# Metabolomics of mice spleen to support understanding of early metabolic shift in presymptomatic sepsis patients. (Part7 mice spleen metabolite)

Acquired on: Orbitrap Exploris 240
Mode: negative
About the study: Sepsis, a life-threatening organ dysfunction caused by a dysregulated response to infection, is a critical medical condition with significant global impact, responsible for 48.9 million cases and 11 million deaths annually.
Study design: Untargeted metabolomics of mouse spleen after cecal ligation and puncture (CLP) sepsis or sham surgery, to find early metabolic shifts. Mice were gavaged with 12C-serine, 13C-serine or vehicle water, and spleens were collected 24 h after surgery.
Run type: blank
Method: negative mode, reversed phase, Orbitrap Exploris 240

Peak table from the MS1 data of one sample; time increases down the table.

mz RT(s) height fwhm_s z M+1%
403.849 749 3.5e4 18 - -
617.767 749 3.4e4 22 - -
606.734 749 2.3e4 9 - -
178.949 750 2.9e4 6 - -
417.849 750 2.7e4 16 - -
344.864 750 2.6e4 8 - -
248.922 751 3.2e4 5 - -
348.839 751 2.6e4 11 - -
289.895 751 4.5e4 25 - -
367.877 751 4.1e4 18 - -
257.920 751 3.9e4 27 - -
557.871 751 3.8e4 27 - -
168.836 751 3.0e4 4 - -
482.812 751 2.9e4 11 - -
651.733 751 2.5e4 6 - -
102.934 752 9.0e4 9 - -
464.803 752 3.7e4 34 - -
667.704 752 3.2e4 7 - -
793.690 752 3.1e4 6 - -
127.867 752 3.0e4 29 - -
214.880 752 2.9e4 6 - -
624.754 753 4.5e4 96 - -
454.135 753 3.4e4 5 - -
483.792 753 2.9e4 6 - -
519.778 753 4.3e4 64 - -
288.936 753 4.2e4 70 - -
266.897 753 3.4e4 32 - -
191.946 753 3.2e4 14 - -
327.906 753 3.2e4 25 - -
488.778 753 3.1e4 4 - -
114.949 753 2.9e4 5 - -
672.780 754 3.9e4 72 - -
766.696 754 2.2e4 6 - -
518.832 755 4.0e4 24 - -
522.777 755 3.0e4 5 - -
339.807 756 5.6e4 18 - -
166.994 756 4.1e4 47 - -
204.974 756 3.9e4 43 - -
556.720 756 3.5e4 12 - -
157.863 756 3.0e4 11 - -
152.978 756 2.9e4 7 - -
260.981 756 2.8e4 6 - -
541.823 756 2.8e4 4 - -
261.881 756 2.8e4 5 - -
214.926 756 2.5e4 9 - -
673.742 757 5.3e4 214 - -
147.947 757 5.0e4 36 - -
241.914 757 4.9e4 11 - -
496.790 757 4.9e4 59 - -
358.841 757 4.5e4 98 - -
86.947 757 3.7e4 4 - -
216.870 757 3.7e4 39 - -
231.924 757 3.0e4 23 - -
284.878 757 2.7e4 5 - -
175.962 757 6.9e4 9 - -
219.845 757 5.9e4 56 - -
402.867 757 5.6e4 43 - -
174.926 757 4.4e4 84 - -
89.941 757 4.2e4 37 - -
251.915 757 3.9e4 38 - -
211.911 757 3.3e4 18 - -
125.870 757 3.0e4 11 - -
225.905 757 2.9e4 7 - -
177.952 757 2.7e4 14 - -
337.876 757 2.6e4 4 - -
181.977 757 2.3e4 5 - -
124.891 758 4.9e4 93 - -
186.888 759 5.3e4 179 - -
591.762 759 3.8e4 12 - -
258.890 759 3.8e4 4 - -
418.846 759 3.6e4 21 - -
394.817 759 2.7e4 5 - -
477.778 759 2.7e4 5 - -
557.814 759 2.6e4 9 - -
141.936 759 3.9e4 42 - -
212.921 760 5.6e4 26 - -
290.890 760 3.8e4 16 - -
218.952 760 3.6e4 21 - -
450.842 760 3.6e4 26 - -
669.749 760 3.5e4 11 - -
579.812 760 3.4e4 18 - -
388.890 760 3.3e4 9 - -
319.889 760 3.1e4 9 - -
523.813 760 3.0e4 4 - -
363.882 760 2.9e4 11 - -
526.810 760 2.9e4 9 - -
679.706 760 2.8e4 12 - -
348.839 760 2.4e4 5 - -
480.793 760 2.3e4 5 - -
223.951 761 4.7e4 169 - -
176.949 761 4.1e4 46 - -
454.135 761 3.8e4 3 - -
178.949 761 3.7e4 9 - -
357.922 761 3.7e4 20 - -
611.717 761 3.6e4 11 - -
550.800 761 3.6e4 28 - -
367.877 761 3.3e4 10 - -
324.846 761 2.7e4 7 - -
328.891 761 2.7e4 11 - -
335.881 761 2.3e4 4 - -
102.934 762 8.0e4 7 - -
155.897 762 4.4e4 11 - -
756.741 762 3.1e4 4 - -
133.904 763 4.3e4 224 - -
227.901 763 3.8e4 9 - -
218.868 763 3.6e4 6 - -
778.710 763 3.4e4 7 - -
480.811 763 4.9e4 7 - -
306.908 763 3.2e4 8 - -
246.908 764 4.1e4 15 - -
266.896 764 3.7e4 11 - -
178.904 764 3.6e4 12 - -
455.786 764 3.4e4 10 - -
522.777 764 3.4e4 8 - -
539.827 764 3.2e4 4 - -
189.940 764 3.1e4 3 - -
221.843 764 2.7e4 3 - -
209.928 764 2.6e4 9 - -
766.695 764 2.5e4 4 - -
337.876 764 2.5e4 5 - -
350.858 764 3.6e4 9 - -
191.946 764 2.9e4 15 - -
446.833 764 2.7e4 8 - -
318.798 765 4.8e4 36 - -
860.678 765 3.7e4 18 - -
262.858 765 3.6e4 26 - -
123.911 765 2.9e4 36 - -
134.988 765 2.9e4 9 - -
117.000 765 2.6e4 15 - -
84.991 765 2.4e4 5 - -
174.952 765 2.4e4 7 - -
83.931 766 5.9e4 5 - -
241.914 766 5.8e4 5 - -
165.894 766 3.8e4 18 - -
793.691 766 3.8e4 11 - -
340.203 766 3.5e4 27 - -
187.097 766 3.2e4 39 - -
482.811 766 3.1e4 22 - -
561.865 766 2.9e4 15 - -
131.944 767 3.3e4 10 - -
292.883 767 3.0e4 15 - -
203.074 767 2.5e4 5 - -
414.851 767 2.5e4 7 - -
102.957 767 3.5e4 5 - -
178.961 767 3.4e4 13 - -
527.808 767 2.6e4 13 - -
257.920 768 3.7e4 11 - -
582.881 768 3.4e4 29 - -
624.708 768 3.4e4 7 - -
748.723 768 2.9e4 5 - -
355.849 768 3.6e4 28 - -
394.817 768 3.1e4 10 - -
617.767 768 3.1e4 8 - -
238.858 769 3.9e4 14 - -
261.889 769 3.3e4 18 - -
102.934 770 7.7e4 10 - -
101.981 770 3.5e4 7 - -
258.890 770 3.1e4 6 - -
530.792 770 2.8e4 5 - -
217.859 770 2.7e4 8 - -
778.710 770 3.1e4 5 - -
147.942 770 3.0e4 15 - -
480.811 771 5.7e4 77 - -
302.874 771 4.3e4 59 - -
262.888 771 3.4e4 22 - -
557.871 771 3.0e4 9 - -
325.907 772 3.8e4 13 - -
154.974 772 3.5e4 17 - -
86.947 772 3.2e4 7 - -
579.812 772 3.0e4 5 - -
385.163 772 2.9e4 8 - -
220.945 772 2.3e4 5 - -
305.870 772 4.0e4 38 - -
256.868 773 3.5e4 20 - -
195.855 773 3.4e4 7 - -
644.850 773 3.2e4 9 - -
388.890 773 2.7e4 7 - -
236.879 773 2.4e4 7 - -
127.867 773 2.3e4 7 - -
271.874 774 4.7e4 41 - -
357.922 774 4.7e4 40 - -
793.690 774 4.5e4 4 - -
437.814 774 3.8e4 18 - -
251.938 774 3.5e4 24 - -
407.879 774 3.3e4 13 - -
369.878 774 2.7e4 7 - -
155.897 774 3.7e4 11 - -
147.942 774 3.5e4 10 - -
178.904 774 3.1e4 9 - -
678.795 774 3.0e4 5 - -
722.793 774 2.9e4 12 - -
256.921 774 2.6e4 5 - -
117.000 774 2.4e4 5 - -
102.933 775 7.6e4 4 - -
308.864 775 3.6e4 8 - -
337.876 775 2.7e4 8 - -
527.808 775 2.6e4 5 - -
216.870 776 3.0e4 8 - -
463.891 776 2.4e4 6 - -
241.914 776 7.5e4 3 - -
127.942 776 5.3e4 29 - -
330.899 776 3.5e4 20 - -
235.827 776 3.4e4 6 - -
225.905 776 3.1e4 13 - -
497.814 776 2.7e4 5 - -
511.829 777 7.6e4 82 - -
319.890 777 4.5e4 14 - -
202.929 777 4.2e4 10 - -
147.935 777 3.5e4 26 - -
561.865 777 3.3e4 12 - -
258.890 777 2.7e4 4 - -
172.830 777 2.6e4 5 - -
343.893 777 2.5e4 4 - -
353.849 778 6.1e4 25 - -
304.915 778 4.4e4 4 - -
544.818 778 3.7e4 55 - -
257.920 778 3.7e4 8 - -
324.846 778 3.2e4 11 - -
342.825 778 3.0e4 10 - -
246.908 778 2.9e4 7 - -
441.835 778 2.8e4 5 - -
147.939 778 2.6e4 9 - -
131.935 778 2.3e4 5 - -
669.749 778 4.1e4 7 - -
541.824 778 3.6e4 7 - -
327.906 778 3.4e4 11 - -
556.720 778 3.1e4 20 - -
211.911 778 2.8e4 14 - -
127.867 778 2.7e4 6 - -
244.884 778 2.4e4 5 - -
524.775 779 4.9e4 25 - -
233.890 779 4.9e4 73 - -
162.934 779 3.8e4 50 - -
193.839 779 3.7e4 28 - -
159.008 779 2.2e4 7 - -
270.971 780 4.9e4 46 - -
206.855 780 4.3e4 25 - -
182.902 780 3.9e4 35 - -
166.994 780 3.5e4 65 - -
290.890 780 3.5e4 7 - -
402.851 780 2.5e4 11 - -
102.934 780 7.3e4 6 - -
403.849 780 3.1e4 18 - -
177.962 780 2.7e4 7 - -
104.929 781 4.7e4 196 - -
100.953 781 3.9e4 5 - -
483.792 781 3.7e4 5 - -
117.000 781 3.5e4 6 - -
414.851 781 3.4e4 22 - -
404.954 781 3.2e4 3 - -
426.103 781 3.2e4 11 - -
481.793 781 2.6e4 5 - -
209.923 782 8.2e4 34 - -
384.874 782 4.4e4 6 - -
536.166 782 3.8e4 3 - -
218.952 782 3.7e4 12 - -
130.984 782 3.2e4 7 - -
335.881 782 2.6e4 5 - -
318.891 782 2.6e4 5 - -
191.946 782 2.3e4 3 - -
487.170 782 3.9e4 5 - -
766.054 782 3.6e4 4 - -
477.778 782 3.1e4 5 - -
236.920 782 3.1e4 51 - -
728.812 782 3.0e4 12 - -
146.884 783 4.0e4 26 - -
477.141 783 3.9e4 7 - -
238.858 783 3.5e4 16 - -
178.904 783 3.5e4 14 - -
324.846 783 2.7e4 3 - -
114.949 784 3.2e4 14 - -
231.924 784 2.8e4 17 - -
284.877 784 2.6e4 7 - -
466.797 784 2.4e4 8 - -
344.864 784 2.9e4 5 - -
231.939 784 2.8e4 16 - -
225.905 784 2.6e4 3 - -
102.934 785 7.9e4 8 - -
256.868 785 3.6e4 17 - -
474.781 785 3.6e4 45 - -
503.156 785 3.5e4 4 - -
208.977 785 3.2e4 12 - -
248.922 785 2.8e4 6 - -
189.940 785 2.6e4 5 - -
597.790 785 2.3e4 9 - -
131.944 786 4.1e4 11 - -
157.863 786 3.7e4 11 - -
519.778 786 3.5e4 12 - -
274.960 786 4.2e4 47 - -
218.952 786 3.0e4 10 - -
186.853 786 3.0e4 5 - -
450.842 786 2.5e4 7 - -
468.816 787 3.0e4 5 - -
191.843 787 2.7e4 8 - -
244.884 787 2.6e4 5 - -
333.864 787 2.6e4 13 - -
398.887 788 3.4e4 9 - -
343.893 788 3.2e4 5 - -
246.908 788 2.9e4 8 - -
127.867 788 2.7e4 8 - -
304.915 788 6.1e4 23 - -
101.981 788 3.9e4 12 - -
517.779 788 3.4e4 5 - -
261.881 788 2.6e4 6 - -
204.974 788 2.4e4 5 - -
288.937 789 4.5e4 74 - -
372.901 789 3.9e4 18 - -
518.831 789 3.9e4 16 - -
154.974 789 3.7e4 10 - -
756.741 789 3.4e4 4 - -
257.920 789 3.4e4 12 - -
199.894 789 3.1e4 10 - -
327.831 790 4.4e4 30 - -
176.949 790 3.6e4 8 - -
527.808 790 3.3e4 17 - -
407.879 790 3.1e4 3 - -
225.905 790 3.1e4 5 - -
119.033 790 2.7e4 7 - -
204.897 790 2.7e4 6 - -
594.838 790 2.5e4 4 - -
102.934 790 8.6e4 3 - -
260.917 790 4.4e4 84 - -
557.871 790 3.4e4 16 - -
178.949 790 3.0e4 9 - -
102.957 790 2.7e4 10 - -
384.874 790 2.6e4 15 - -
262.858 791 3.3e4 14 - -
346.864 792 4.5e4 129 - -
141.936 792 3.2e4 16 - -
369.877 792 2.9e4 7 - -
248.922 792 2.8e4 9 - -
187.098 792 2.8e4 7 - -
152.978 792 2.5e4 5 - -
297.925 792 4.3e4 154 - -
117.000 792 3.6e4 6 - -
669.749 792 3.0e4 9 - -
251.915 792 2.7e4 5 - -
257.906 792 2.7e4 7 - -
793.690 793 4.2e4 16 - -
480.793 793 2.6e4 6 - -
452.923 793 4.2e4 69 - -
327.906 793 3.9e4 3 - -
748.725 793 3.7e4 6 - -
348.839 793 3.4e4 16 - -
211.911 793 2.8e4 16 - -
173.876 793 2.7e4 14 - -
137.896 793 2.7e4 26 - -
289.895 794 4.1e4 68 - -
766.695 794 3.0e4 4 - -
477.778 794 2.7e4 9 - -
678.796 794 2.4e4 5 - -
165.894 795 4.5e4 9 - -
181.908 795 3.7e4 11 - -
131.944 795 3.5e4 11 - -
463.890 795 2.6e4 5 - -
142.929 796 3.9e4 8 - -
178.961 796 3.8e4 21 - -
236.879 796 2.8e4 5 - -
131.935 796 2.7e4 6 - -
86.947 796 2.6e4 8 - -
130.939 796 2.4e4 5 - -
199.887 797 4.1e4 34 - -
228.897 797 3.9e4 22 - -
189.940 797 3.9e4 18 - -
147.942 797 3.4e4 8 - -
793.690 797 3.3e4 6 - -
217.872 797 3.2e4 45 - -
591.762 797 3.6e4 9 - -
101.981 797 3.5e4 7 - -
667.704 797 2.6e4 4 - -
162.934 798 4.1e4 35 - -
216.870 798 3.8e4 20 - -
394.817 798 2.9e4 11 - -
335.881 798 2.7e4 9 - -
398.887 798 2.6e4 7 - -
432.182 798 2.6e4 8 - -
174.952 798 2.4e4 5 - -
89.941 799 3.9e4 18 - -
579.813 799 3.6e4 9 - -
617.767 799 3.5e4 13 - -
482.811 799 3.2e4 9 - -
171.947 799 3.1e4 18 - -
177.962 799 2.8e4 14 - -
220.945 799 2.3e4 3 - -
464.163 799 4.4e4 24 - -
182.902 799 4.0e4 16 - -
538.800 799 3.7e4 12 - -
134.988 799 2.6e4 10 - -
231.871 800 4.7e4 59 - -
147.935 800 4.6e4 26 - -
350.858 800 3.7e4 34 - -
369.877 800 3.7e4 6 - -
218.868 800 3.6e4 15 - -
202.929 800 3.4e4 7 - -
230.905 800 3.3e4 14 - -
526.810 800 2.9e4 24 - -
237.959 800 2.6e4 7 - -
127.867 800 2.6e4 5 - -
582.881 801 3.7e4 17 - -
624.707 801 3.7e4 22 - -
